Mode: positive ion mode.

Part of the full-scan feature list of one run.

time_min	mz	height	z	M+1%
11.90	145.955	1.9e1	-	-
11.90	277.216	3.0e0	-	-
11.91	114.972	6.1e0	-	-
11.91	397.331	1.3e1	-	-
11.91	130.010	6.1e0	-	-
11.91	109.517	5.4e0	-	-
11.91	108.016	3.0e0	-	-
11.92	115.966	2.9e1	-	-
11.92	117.955	9.1e0	-	-
11.93	291.254	3.0e1	-	-
11.93	243.887	1.4e1	-	-
11.93	304.899	2.0e0	-	-
11.94	445.309	3.5e1	-	-
11.94	313.239	2.8e1	-	-
11.94	358.261	1.3e1	-	-
11.94	279.093	3.0e0	-	-
11.94	403.383	2.0e0	-	-
11.95	184.983	3.5e1	-	-
11.95	182.962	2.1e1	-	-
11.95	489.255	1.0e1	-	-
11.96	350.311	7.1e0	-	-
11.96	125.972	6.8e0	-	-
11.96	479.721	2.0e0	-	-
11.97	280.244	9.1e0	-	-
11.97	108.958	4.1e0	-	-
11.97	113.017	2.4e1	-	-
11.97	102.125	1.0e1	-	-
11.97	101.511	6.2e0	-	-
11.97	226.946	3.0e0	-	-
11.97	374.190	2.0e0	-	-
11.98	523.297	6.1e0	-	-
11.99	468.390	1.4e1	-	-
11.99	101.076	7.2e0	-	-
11.99	111.666	3.0e0	-	-
11.99	209.141	2.0e0	-	-
12.00	100.013	2.3e1	-	-
12.00	116.980	3.0e0	-	-
12.00	103.961	3.0e0	-	-
12.01	157.999	1.6e1	-	-
12.01	149.955	9.1e0	-	-
12.02	465.259	6.1e0	-	-
12.02	650.201	4.1e0	-	-
12.02	437.170	3.0e0	-	-
12.02	463.716	2.0e0	-	-
12.02	154.983	1.8e1	-	-
12.02	313.244	1.6e1	-	-
12.02	352.307	8.1e0	-	-
12.03	579.293	2.7e1	-	-
12.05	396.330	2.4e1	-	-
12.06	111.521	3.4e1	-	-
12.06	117.964	1.2e1	-	-
12.06	441.365	1.1e1	-	-
12.06	101.006	8.1e0	-	-
12.07	165.988	1.5e1	-	-
12.07	188.981	5.1e0	-	-
12.08	114.014	8.9e0	-	-
12.08	371.276	1.8e1	-	-
12.08	306.894	5.1e0	-	-
12.09	415.306	2.2e1	-	-
12.10	195.994	8.0e0	-	-
12.10	114.972	5.1e0	-	-
12.10	155.988	5.1e0	-	-
12.11	128.953	2.6e1	-	-
12.11	261.227	7.8e0	-	-
12.12	101.509	8.1e0	-	-
12.12	542.407	6.1e0	-	-
12.12	161.101	5.1e0	-	-
12.13	522.348	3.0e1	-	-
12.13	410.354	2.9e1	-	-
12.13	169.976	8.1e0	-	-
12.13	244.901	4.1e0	-	-
12.13	383.273	3.0e0	-	-
12.13	242.874	3.0e0	-	-
12.13	140.995	2.6e1	-	-
12.13	101.070	1.2e1	-	-
12.14	572.436	1.4e1	-	-
12.14	112.965	1.0e1	-	-
12.14	322.298	8.1e0	-	-
12.15	241.886	2.6e1	-	-
12.15	130.970	1.7e1	-	-
12.15	336.310	1.6e1	-	-
12.15	100.008	1.2e1	-	-
12.15	138.972	9.1e0	-	-
12.15	153.963	8.1e0	-	-
12.15	529.409	4.1e0	-	-
12.16	143.960	3.7e1	-	-
12.16	380.336	2.5e1	-	-
12.16	313.230	1.8e1	-	-
12.16	110.520	6.1e0	-	-
12.16	556.436	4.1e0	-	-
12.17	112.517	2.5e1	-	-
12.18	440.358	3.4e1	-	-
12.19	109.516	5.1e0	-	-
12.19	484.376	2.4e1	-	-
12.19	144.983	9.1e0	-	-
12.19	137.967	7.5e0	-	-
12.19	124.954	6.1e0	-	-
12.19	194.978	2.0e0	-	-
12.20	401.287	3.7e1	-	-
12.20	182.969	3.0e1	-	-
12.20	154.987	1.8e1	-	-
12.20	158.001	1.6e1	-	-
12.20	597.289	7.1e0	-	-
12.20	160.993	3.0e0	-	-
12.21	424.361	1.7e1	-	-
12.22	410.343	1.9e1	-	-
12.22	181.997	3.0e0	-	-
12.23	366.323	3.0e1	-	-
12.23	314.251	3.0e0	-	-
12.24	102.512	6.1e0	-	-
12.24	102.010	5.1e0	-	-
12.24	102.507	4.1e0	-	-
12.25	159.971	1.5e1	-	-
12.25	137.974	9.1e0	-	-
12.26	352.304	7.7e0	-	-
12.26	146.980	4.1e0	-	-
12.27	223.991	2.0e1	-	-
12.27	138.975	1.0e1	-	-
12.27	512.391	4.1e0	-	-
12.28	165.987	1.7e1	-	-
12.28	142.990	1.0e1	-	-
12.29	454.292	1.6e1	-	-
12.29	140.954	1.2e1	-	-
12.30	158.001	1.5e1	-	-
12.30	101.507	8.1e0	-	-
12.30	100.956	7.3e0	-	-
12.30	102.020	6.1e0	-	-
12.30	213.891	5.1e0	-	-
12.31	274.864	7.7e0	-	-
12.31	110.516	6.0e0	-	-
12.31	102.131	4.1e0	-	-
12.32	145.954	1.6e1	-	-
12.33	314.913	3.0e0	-	-
12.33	640.145	3.0e0	-	-
12.34	497.340	2.1e1	-	-
12.34	101.014	5.1e0	-	-
12.34	102.072	2.0e0	-	-
12.35	101.503	7.1e0	-	-
12.35	116.976	4.1e0	-	-
12.35	158.006	1.0e1	-	-
12.35	101.068	1.0e1	-	-
12.35	108.026	4.1e0	-	-
12.35	103.953	2.0e0	-	-
12.36	125.965	1.0e1	-	-
12.36	149.992	5.1e0	-	-
12.37	139.019	4.1e0	-	-
12.38	109.015	3.0e0	-	-
12.39	154.970	2.3e1	-	-
12.39	498.388	4.1e0	-	-
12.39	131.530	2.0e0	-	-
12.40	494.741	2.0e0	-	-
12.41	159.966	1.2e1	-	-
12.41	196.004	5.1e0	-	-
12.42	130.965	1.5e1	-	-
12.42	112.959	5.1e0	-	-
12.43	110.518	5.1e0	-	-
12.43	127.970	2.0e0	-	-
12.44	137.965	1.2e1	-	-
12.44	178.997	9.1e0	-	-
12.44	236.925	4.1e0	-	-
12.45	165.987	1.6e1	-	-
12.45	178.991	9.1e0	-	-
12.45	114.966	3.0e0	-	-
12.46	101.005	9.1e0	-	-
12.46	102.131	7.1e0	-	-
12.46	144.977	8.4e0	-	-
12.46	114.073	4.0e0	-	-
12.47	149.025	2.6e1	-	-
12.47	169.981	8.1e0	-	-
12.47	314.895	4.8e0	-	-
12.47	321.178	2.0e0	-	-
12.48	245.887	1.2e1	-	-
12.48	600.459	5.4e0	-	-
12.48	311.902	3.0e0	-	-
12.49	109.020	4.9e0	-	-
12.49	113.509	3.8e0	-	-
12.50	156.990	9.1e0	-	-
12.51	141.957	3.8e1	-	-
12.51	137.963	1.5e1	-	-
12.51	284.909	8.2e0	-	-
12.52	243.893	2.1e1	-	-
12.52	157.999	1.2e1	-	-
12.52	188.955	2.0e0	-	-
12.52	223.991	2.2e1	-	-
12.53	140.955	1.6e1	-	-
12.53	473.322	6.8e0	-	-
12.53	380.346	4.1e0	-	-
12.53	239.902	2.0e0	-	-
12.54	512.400	1.1e1	-	-
12.54	482.397	5.1e0	-	-
12.55	101.507	1.2e1	-	-
12.55	291.886	6.1e0	-	-
12.56	112.515	1.8e1	-	-
12.56	145.955	1.6e1	-	-
12.57	128.955	1.7e1	-	-
12.57	101.503	9.1e0	-	-
12.57	102.126	5.1e0	-	-
12.57	109.524	4.1e0	-	-
12.58	108.966	5.1e0	-	-
12.58	110.943	4.1e0	-	-
12.59	429.323	1.4e1	-	-
12.59	125.965	1.2e1	-	-
12.59	100.007	9.6e0	-	-
12.59	430.344	7.1e0	-	-
12.59	196.000	6.1e0	-	-
12.60	165.987	1.8e1	-	-
12.60	876.550	2.0e0	-	-
12.61	114.968	6.1e0	-	-
12.61	297.902	3.0e0	-	-
12.62	451.350	8.1e0	-	-
12.62	100.958	7.1e0	-	-
12.62	178.989	7.1e0	-	-
12.63	112.519	2.2e1	-	-
12.63	117.959	1.2e1	-	-
12.63	144.987	9.1e0	-	-
12.63	468.395	1.4e1	-	-
12.64	109.019	4.1e0	-	-
12.64	102.008	3.0e0	-	-
12.65	101.070	1.2e1	-	-
12.65	108.961	5.2e0	-	-
12.67	142.991	1.5e1	-	-
12.67	407.341	6.8e0	-	-
12.68	114.014	7.9e0	-	-
12.68	110.523	4.4e0	-	-
12.68	128.952	1.6e1	-	-
12.68	109.977	5.1e0	-	-
12.69	154.963	1.4e1	-	-
12.69	102.127	8.1e0	-	-
12.69	111.655	3.0e0	-	-
12.70	241.888	2.7e1	-	-
12.70	363.312	1.4e1	-	-
12.71	113.965	3.8e1	-	-
12.71	149.025	2.1e1	-	-
12.71	301.139	1.3e1	-	-
12.71	169.972	8.1e0	-	-
12.71	496.371	4.1e0	-	-
12.72	145.951	1.8e1	-	-
12.72	154.989	1.7e1	-	-
12.72	101.507	1.0e1	-	-
12.72	112.963	9.7e0	-	-
12.72	160.976	6.8e0	-	-
12.72	295.885	5.1e0	-	-
12.72	274.848	5.1e0	-	-
12.72	187.981	3.0e0	-	-
12.73	114.013	1.1e1	-	-
12.73	102.132	1.0e1	-	-
12.73	517.372	9.1e0	-	-
12.73	102.028	8.0e0	-	-
12.73	336.260	3.0e0	-	-
12.73	716.191	2.0e0	-	-
12.74	143.963	3.8e1	-	-
12.74	101.006	7.1e0	-	-
12.74	244.901	3.0e0	-	-
12.74	117.962	1.3e1	-	-
12.75	563.222	3.0e0	-	-
12.76	140.999	2.8e1	-	-
12.76	109.516	4.1e0	-	-
12.77	337.279	3.5e1	-	-
12.77	100.011	1.8e1	-	-
12.77	108.022	5.1e0	-	-
12.78	274.868	9.1e0	-	-
12.78	161.969	5.4e0	-	-
12.78	140.469	4.1e0	-	-
12.79	429.319	2.8e1	-	-
12.79	223.990	2.0e1	-	-
12.79	102.128	9.1e0	-	-
12.79	130.006	6.1e0	-	-
12.79	149.958	3.0e0	-	-
12.79	640.165	3.0e0	-	-
12.80	386.299	9.1e0	-	-
12.80	242.882	7.1e0	-	-
12.80	146.984	5.1e0	-	-
12.81	112.517	2.4e1	-	-
12.81	243.888	2.3e1	-	-
12.82	337.276	2.6e1	-	-
12.82	391.813	4.1e0	-	-
12.83	110.517	6.1e0	-	-
12.84	241.887	3.2e1	-	-
12.84	110.521	6.1e0	-	-
12.85	473.339	1.9e1	-	-
12.85	101.010	1.2e1	-	-
12.85	125.963	1.1e1	-	-
12.85	303.865	3.0e0	-	-
12.86	138.978	1.1e1	-	-
12.86	108.522	2.0e0	-	-
12.86	231.951	2.0e0	-	-
12.87	113.089	5.1e0	-	-
12.88	144.983	1.4e1	-	-
12.88	509.290	1.1e1	-	-
12.89	385.299	1.8e1	-	-
12.89	313.903	1.0e1	-	-
12.90	102.033	6.1e0	-	-
12.90	140.994	2.9e1	-	-
12.90	256.913	8.1e0	-	-
12.91	138.973	1.0e1	-	-
12.91	146.984	6.1e0	-	-
12.91	715.176	4.1e0	-	-
12.94	159.963	1.2e1	-	-
12.95	130.963	1.3e1	-	-
12.95	117.958	1.1e1	-	-
12.95	167.985	6.1e0	-	-
12.95	112.099	3.0e0	-	-
12.95	110.924	2.0e0	-	-
12.96	185.980	3.0e0	-	-
12.97	182.967	3.6e1	-	-
12.97	112.517	2.9e1	-	-
12.98	115.962	2.5e1	-	-
12.98	159.970	8.1e0	-	-
12.99	165.990	1.5e1	-	-
12.99	282.910	1.1e1	-	-
12.99	180.005	4.1e0	-	-
13.00	125.966	1.1e1	-	-
13.01	140.998	2.8e1	-	-
13.01	112.459	2.0e0	-	-
13.02	128.950	1.2e1	-	-
13.03	241.887	2.4e1	-	-
13.03	100.012	1.5e1	-	-
13.03	101.073	1.4e1	-	-
13.04	113.014	2.8e1	-	-
13.04	112.274	3.0e0	-	-
13.05	145.956	1.5e1	-	-
13.05	117.955	8.8e0	-	-
13.05	112.245	3.0e0	-	-
13.06	100.949	4.1e0	-	-
13.07	223.988	2.7e1	-	-
13.07	165.987	2.2e1	-	-
13.07	144.981	1.7e1	-	-
13.08	141.956	3.7e1	-	-
13.08	101.503	7.1e0	-	-
13.08	169.977	5.8e0	-	-
13.08	102.022	3.0e0	-	-
13.09	109.515	4.6e0	-	-
13.10	213.893	4.1e0	-	-
13.12	284.912	1.3e1	-	-
13.12	124.957	5.3e0	-	-
13.12	115.967	2.7e1	1	15
13.12	223.990	2.5e1	-	-
13.12	101.508	1.1e1	-	-
13.12	199.979	4.1e0	-	-
13.13	243.884	3.1e1	-	-
13.13	102.126	1.0e1	-	-
13.13	363.299	5.1e0	-	-
13.13	108.022	4.1e0	-	-
13.13	389.808	4.1e0	-	-
13.15	101.074	1.8e1	-	-
13.15	125.968	1.0e1	-	-
13.15	110.515	7.1e0	-	-
13.16	182.965	3.7e1	-	-
13.17	165.985	1.7e1	-	-
13.17	144.990	7.6e0	-	-
13.17	101.004	7.1e0	-	-
13.17	186.971	3.8e1	-	-
13.17	114.010	8.1e0	-	-
13.17	102.507	3.9e0	-	-
13.18	140.993	3.2e1	-	-
13.18	137.968	1.2e1	-	-
13.18	179.996	6.1e0	-	-
13.18	103.956	3.0e0	-	-
13.18	619.159	2.0e0	-	-
13.20	267.903	4.1e0	-	-
13.20	146.983	3.9e0	-	-
13.20	443.326	3.0e0	-	-
13.21	141.988	2.8e1	-	-
13.21	110.521	7.1e0	-	-
13.22	153.972	1.3e1	-	-
13.22	101.008	1.1e1	-	-
13.22	570.458	7.1e0	-	-
13.22	109.972	4.5e0	-	-
13.23	394.355	5.1e0	-	-
13.23	130.969	1.3e1	-	-
13.23	144.977	1.2e1	-	-
13.23	147.951	5.1e0	-	-
13.24	158.966	3.4e1	-	-
13.24	455.248	2.0e0	-	-
13.25	537.211	9.1e0	-	-
13.25	101.507	9.1e0	-	-
13.25	109.520	4.1e0	-	-
13.26	113.962	2.8e1	-	-
13.26	165.991	2.1e1	-	-
13.26	539.198	2.0e1	-	-
13.26	290.610	9.1e0	-	-
13.26	160.985	6.1e0	-	-
13.27	158.962	2.3e1	-	-
13.27	385.302	4.2e0	-	-
13.28	270.098	1.5e1	-	-
13.28	102.129	8.1e0	-	-
13.29	145.957	2.3e1	-	-
13.29	483.277	1.7e1	-	-
13.29	138.972	1.3e1	-	-
13.30	505.255	1.7e1	-	-
13.31	186.977	3.6e1	1	14
13.31	195.996	8.1e0	-	-
13.31	435.257	6.1e0	-	-
13.32	539.190	2.9e1	-	-
13.32	142.990	2.1e1	-	-
13.32	302.976	1.7e1	-	-
13.33	140.997	3.8e1	-	-
13.33	313.913	1.4e1	-	-
13.33	113.517	3.0e0	-	-
13.34	145.960	2.2e1	-	-
